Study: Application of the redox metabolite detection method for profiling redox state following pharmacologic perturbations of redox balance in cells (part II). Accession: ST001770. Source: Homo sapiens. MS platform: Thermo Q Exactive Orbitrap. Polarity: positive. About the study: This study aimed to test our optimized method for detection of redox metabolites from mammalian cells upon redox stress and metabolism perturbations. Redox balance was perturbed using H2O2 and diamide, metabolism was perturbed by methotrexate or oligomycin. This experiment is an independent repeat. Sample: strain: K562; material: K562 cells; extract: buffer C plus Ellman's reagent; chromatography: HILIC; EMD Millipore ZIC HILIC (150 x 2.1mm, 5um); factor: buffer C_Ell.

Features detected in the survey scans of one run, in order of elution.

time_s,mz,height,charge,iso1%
735,724.962,6.4e4,-,-
735,172.133,5.4e4,-,-
735,364.704,5.3e4,-,-
735,74.060,4.9e4,-,-
737,297.056,1.7e5,-,-
737,823.987,1.1e5,-,-
737,274.040,6.6e4,-,-
737,697.987,5.9e4,-,-
737,272.007,5.7e4,-,-
737,210.196,4.8e4,-,-
739,621.443,6.1e5,-,-
739,505.960,4.9e5,-,-
739,464.081,3.3e5,1,19
739,845.966,1.1e5,-,-
739,230.990,8.5e4,-,-
739,112.051,8.5e4,-,-
739,372.035,7.3e4,-,-
739,712.077,6.3e4,-,-
739,238.180,6.1e4,-,-
742,505.974,3.8e5,-,-
742,606.084,2.8e5,-,-
742,621.819,1.7e5,-,-
742,191.164,1.2e5,-,-
742,205.086,9.8e4,-,-
742,527.956,9.6e4,-,-
742,603.938,9.0e4,-,-
742,257.153,7.3e4,-,-
742,828.923,6.9e4,-,-
742,710.792,6.7e4,-,-
742,628.066,6.2e4,-,-
742,522.988,5.8e4,-,-
742,625.921,5.7e4,-,-
742,546.987,5.5e4,-,-
742,527.940,5.3e4,-,-
744,621.318,6.6e5,-,-
744,710.363,4.3e5,-,-
744,621.193,4.2e5,-,-
744,621.569,4.2e5,-,-
744,710.507,2.4e5,-,-
744,621.067,1.9e5,-,-
744,370.253,1.8e5,-,-
744,521.938,1.5e5,-,-
744,404.025,9.4e4,-,-
744,282.221,5.7e4,-,-
746,709.791,7.2e5,-,-
746,710.220,6.7e5,-,-
746,371.013,1.1e5,-,-
746,710.650,9.5e4,-,-
746,616.081,9.1e4,-,-
746,172.152,7.9e4,-,-
746,617.064,7.4e4,-,-
746,169.133,6.9e4,-,-
746,128.071,5.5e4,-,-
748,369.249,9.1e5,-,-
748,306.093,3.6e5,-,-
748,621.694,2.7e5,-,-
748,155.079,2.4e5,-,-
748,191.139,1.9e5,-,-
748,353.003,1.5e5,-,-
748,495.075,1.3e5,-,-
748,392.995,6.7e4,-,-
748,275.037,5.9e4,-,-
750,185.128,1.8e5,-,-
750,177.061,9.9e4,-,-
750,993.705,7.0e4,-,-
750,517.057,5.5e4,-,-
752,344.184,2.7e5,-,-
752,70.065,2.6e5,-,-
752,328.074,1.1e5,-,-
752,157.170,6.1e4,-,-
755,709.648,3.2e5,-,-
755,828.423,2.5e5,-,-
755,194.117,1.9e5,-,-
755,154.086,6.4e4,-,-
755,712.078,6.2e4,-,-
755,166.107,6.0e4,-,-
755,706.225,5.9e4,-,-
757,357.249,4.6e5,1,19
757,827.921,2.5e5,3,144
757,236.998,2.0e5,-,-
757,828.757,1.5e5,-,-
757,827.754,1.2e5,-,-
757,406.949,8.5e4,-,-
757,434.334,5.1e4,-,-
757,178.123,5.0e4,-,-
757,141.091,4.9e4,-,-
757,177.113,4.9e4,-,-
757,90.091,4.8e4,-,-
757,290.268,4.8e4,-,-
759,239.139,9.8e5,1,15
759,424.101,9.2e5,1,15
759,828.089,5.1e5,-,-
759,446.084,1.3e5,-,-
759,179.128,8.5e4,-,-
759,150.112,7.5e4,-,-
759,383.013,6.8e4,-,-
759,152.128,4.8e4,-,-
759,236.072,4.8e4,-,-
761,189.134,4.8e5,-,-
761,181.990,1.8e5,-,-
761,270.148,1.2e5,-,-
761,184.181,1.1e5,-,-
761,436.941,1.0e5,-,-
761,621.819,7.7e4,-,-
761,440.267,6.3e4,-,-
761,429.975,5.1e4,-,-
763,206.055,3.6e5,-,-
763,384.967,2.5e5,-,-
763,477.968,2.5e5,1,19
763,376.951,1.8e5,-,-
763,304.023,1.6e5,-,-
763,638.972,1.0e5,-,-
763,284.991,9.4e4,-,-
763,176.961,8.8e4,-,-
763,316.188,8.7e4,-,-
763,454.952,8.1e4,-,-
763,217.028,7.8e4,-,-
763,291.639,7.8e4,-,-
763,72.081,5.5e4,-,-
763,383.217,5.5e4,-,-
763,529.986,5.4e4,-,-
763,193.094,5.3e4,-,-
763,210.100,5.3e4,-,-
763,198.943,5.2e4,-,-
765,144.102,5.8e5,-,-
765,142.948,4.6e5,-,-
765,320.001,4.2e5,1,9
765,442.959,2.8e5,1,21
765,464.940,2.6e5,-,-
765,278.974,2.2e5,-,-
765,345.050,1.1e5,-,-
765,220.925,7.8e4,-,-
765,235.080,7.3e4,-,-
765,322.034,7.0e4,-,-
765,476.935,5.9e4,-,-
765,520.930,4.8e4,-,-
768,499.950,1.8e5,-,-
768,262.906,1.3e5,-,-
768,458.922,1.2e5,-,-
768,398.933,9.8e4,-,-
768,360.973,8.2e4,-,-
768,259.939,7.9e4,-,-
768,413.078,5.8e4,-,-
768,382.956,5.4e4,-,-
768,232.042,5.2e4,-,-
768,455.883,5.0e4,-,-
770,146.165,2.5e5,-,-
770,363.923,1.5e5,-,-
770,296.985,1.4e5,-,-
770,483.972,8.9e4,-,-
770,183.110,8.5e4,-,-
770,406.145,7.0e4,-,-
770,679.898,7.0e4,-,-
772,234.077,8.6e5,-,-
772,130.086,3.4e5,-,-
772,933.775,3.0e5,-,-
772,175.144,1.7e5,-,-
772,261.121,7.6e4,-,-
772,203.052,7.0e4,-,-
772,578.882,6.1e4,-,-
772,282.221,5.3e4,-,-
774,160.076,4.1e5,-,-
774,988.526,2.6e5,-,-
774,988.643,2.2e5,-,-
774,243.157,1.8e5,-,-
774,177.102,9.3e4,-,-
774,372.215,5.2e4,-,-
776,988.702,2.9e5,-,-
776,933.665,2.9e5,-,-
776,933.831,2.6e5,-,-
776,933.720,2.4e5,-,-
776,988.584,1.8e5,-,-
776,933.609,1.5e5,3,99
776,933.553,9.0e4,-,-
776,392.129,9.0e4,-,-
776,169.122,5.4e4,-,-
781,598.068,9.1e5,1,17
781,603.023,6.7e5,1,17
781,545.980,2.9e5,-,-
781,625.005,2.6e5,-,-
781,561.944,2.4e5,-,-
781,581.041,2.2e5,-,-
781,933.887,2.1e5,-,-
781,988.939,1.6e5,-,-
781,643.943,1.2e5,-,-
781,538.163,4.9e4,-,-
781,318.966,4.9e4,-,-
781,464.373,4.8e4,-,-
783,422.035,3.7e5,-,-
783,563.977,3.0e5,1,28
783,545.965,2.3e5,-,-
783,567.963,1.4e5,-,-
783,586.993,1.0e5,-,-
783,444.031,9.5e4,-,-
783,583.926,8.6e4,-,-
783,257.153,7.0e4,-,-
783,250.038,6.9e4,-,-
783,618.989,5.6e4,-,-
783,378.113,5.3e4,-,-
783,150.027,5.1e4,-,-
783,210.196,5.0e4,-,-
783,448.363,4.9e4,-,-
785,152.056,1.2e5,-,-
786,308.090,6.1e4,-,-
787,988.703,8.0e4,-,-
787,546.966,6.7e4,-,-
787,431.384,5.5e4,-,-
789,455.080,4.7e5,1,13
789,988.822,8.6e4,-,-
789,828.589,7.7e4,-,-
789,884.629,7.2e4,-,-
789,358.233,5.6e4,-,-
789,505.960,4.8e4,-,-
792,665.925,6.1e4,-,-
792,172.133,5.1e4,-,-
794,857.369,1.4e5,-,-
794,988.409,1.1e5,-,-
794,621.818,9.0e4,-,-
794,487.213,8.4e4,-,-
794,477.062,8.4e4,-,-
794,125.036,5.2e4,-,-
796,325.160,1.2e5,-,-
796,218.984,9.2e4,-,-
796,952.630,9.1e4,-,-
796,167.107,5.2e4,-,-
798,659.824,2.9e5,-,-
798,660.132,1.0e5,-,-
798,137.065,9.7e4,-,-
798,217.950,6.1e4,-,-
800,714.391,2.6e5,-,-
800,612.622,1.3e5,-,-
800,857.168,8.2e4,-,-
800,177.958,5.4e4,-,-
800,90.091,5.4e4,-,-
803,779.972,1.3e5,-,-
803,857.269,1.2e5,-,-
803,203.006,6.3e4,-,-
803,162.929,5.9e4,-,-
803,198.905,5.4e4,-,-
803,186.912,5.3e4,-,-
805,137.065,1.8e5,-,-
805,356.158,1.4e5,-,-
805,933.834,1.2e5,-,-
805,255.097,9.8e4,-,-
805,139.078,6.1e4,-,-
805,713.221,5.6e4,-,-
807,250.051,8.7e4,-,-
807,278.202,4.8e4,-,-
809,189.134,1.4e5,-,-
811,191.077,5.3e5,-,-
811,715.059,3.5e5,-,-
811,779.427,3.4e5,-,-
811,779.699,3.3e5,-,-
811,779.791,3.2e5,-,-
811,138.068,2.1e5,-,-
811,289.053,1.9e5,-,-
811,612.765,1.3e5,-,-
811,612.836,1.3e5,-,-
811,203.223,1.1e5,-,-
811,612.908,1.0e5,-,-
811,210.196,8.0e4,-,-
811,84.044,7.6e4,-,-
811,130.081,7.2e4,-,-
811,305.018,7.0e4,-,-
811,670.103,7.0e4,-,-
811,409.012,6.9e4,-,-
811,189.081,6.3e4,-,-
811,207.092,5.7e4,-,-
811,131.162,5.6e4,-,-
811,235.080,5.2e4,-,-
813,355.154,8.9e5,-,-
813,714.559,7.5e5,3,91
813,714.976,4.6e5,-,-
813,779.609,3.9e5,-,-
813,779.517,3.7e5,-,-
813,659.670,2.8e5,-,-
813,659.901,2.7e5,-,-
813,659.979,2.7e5,-,-
813,857.469,2.2e5,-,-
813,857.570,1.8e5,-,-
813,779.336,1.7e5,-,-
813,293.217,1.3e5,-,-
813,952.742,1.1e5,-,-
813,311.035,9.9e4,-,-
813,112.076,8.1e4,-,-
813,387.030,7.4e4,-,-
813,509.090,7.3e4,-,-
813,128.071,7.2e4,-,-
813,209.074,6.8e4,-,-
813,359.164,5.9e4,-,-
813,267.112,5.7e4,-,-
813,191.102,5.6e4,-,-
813,229.074,5.4e4,-,-
813,267.059,5.1e4,-,-
816,714.642,9.9e5,-,-
816,84.081,6.6e5,1,7
816,129.102,5.8e5,-,-
816,714.475,5.2e5,3,165
816,659.747,3.9e5,-,-
816,659.593,2.6e5,-,-
816,779.882,1.8e5,-,-
816,148.110,1.7e5,-,-
816,612.694,1.7e5,-,-
816,399.144,1.5e5,-,-
816,366.214,1.2e5,-,-
816,225.052,1.0e5,-,-
816,212.105,9.6e4,-,-
816,828.422,8.4e4,-,-
816,283.036,7.8e4,-,-
816,448.363,6.6e4,-,-
816,340.189,5.5e4,-,-
818,304.066,7.1e5,1,13
818,137.103,5.6e5,-,-
818,468.182,4.4e5,-,-
818,660.055,2.8e5,-,-
818,621.568,1.9e5,-,-
818,226.086,1.5e5,-,-
818,464.018,1.3e5,-,-
818,231.069,1.1e5,-,-
818,194.045,8.8e4,-,-
818,147.105,8.1e4,-,-
818,331.165,8.1e4,-,-
818,401.050,8.0e4,-,-
818,372.065,8.0e4,-,-
818,506.129,7.0e4,-,-
818,512.146,6.9e4,-,-
818,273.653,6.4e4,-,-
818,154.123,6.2e4,-,-
818,365.035,5.7e4,-,-
818,490.164,5.3e4,-,-
818,464.373,5.2e4,-,-
818,177.109,4.9e4,-,-
820,367.134,7.2e5,1,13
820,366.040,3.8e5,-,-
820,665.128,1.8e5,-,-
820,276.071,1.6e5,-,-
820,286.055,1.6e5,-,-
820,147.118,1.3e5,-,-
820,258.060,1.1e5,-,-
820,360.033,1.0e5,-,-
820,555.146,9.9e4,-,-
820,388.022,9.8e4,-,-
820,687.110,9.8e4,-,-
820,137.078,9.7e4,-,-
820,257.153,7.8e4,-,-
820,147.121,7.0e4,-,-
820,265.111,6.0e4,-,-
822,203.183,9.2e4,-,-
822,212.105,9.2e4,-,-
822,174.124,8.0e4,-,-
822,219.189,7.8e4,-,-
822,485.999,6.4e4,-,-
822,210.109,5.8e4,-,-
822,261.242,5.3e4,-,-
822,159.149,5.0e4,-,-
824,660.132,1.1e5,-,-
824,233.124,9.0e4,-,-
824,111.092,8.1e4,-,-
824,137.066,8.0e4,-,-
827,86.060,5.2e4,-,-
827,143.107,5.1e4,-,-
829,266.966,9.5e4,-,-
829,203.006,6.1e4,-,-
829,169.122,5.7e4,-,-
831,128.953,2.2e5,-,-
831,164.930,1.9e5,-,-
831,262.906,1.0e5,-,-
831,217.950,6.4e4,-,-
831,186.912,6.1e4,-,-
831,202.922,5.3e4,-,-
831,365.206,5.0e4,-,-
833,827.921,7.3e4,-,-
833,220.133,6.3e4,-,-
833,154.086,5.3e4,-,-
835,70.065,1.8e5,-,-
835,175.179,8.3e4,-,-
835,169.133,6.5e4,-,-
837,317.059,2.4e5,-,-
837,610.183,9.0e4,-,-
837,339.041,8.3e4,-,-
837,177.113,6.6e4,-,-
837,139.112,5.4e4,-,-
837,183.101,5.4e4,-,-
837,198.124,5.1e4,-,-
840,254.092,2.7e5,-,-
840,295.077,2.6e5,-,-
840,253.058,8.8e4,-,-
840,241.064,8.5e4,-,-
840,758.218,6.3e4,-,-
842,175.132,3.1e5,-,-
842,198.104,2.2e5,-,-
842,491.171,2.0e5,-,-
842,415.176,1.8e5,-,-
842,471.165,1.2e5,-,-
842,195.102,1.0e5,-,-
842,175.088,8.2e4,-,-
844,175.107,3.8e5,-,-
844,709.790,3.5e5,-,-
844,238.114,2.2e5,-,-
844,828.087,1.1e5,-,-
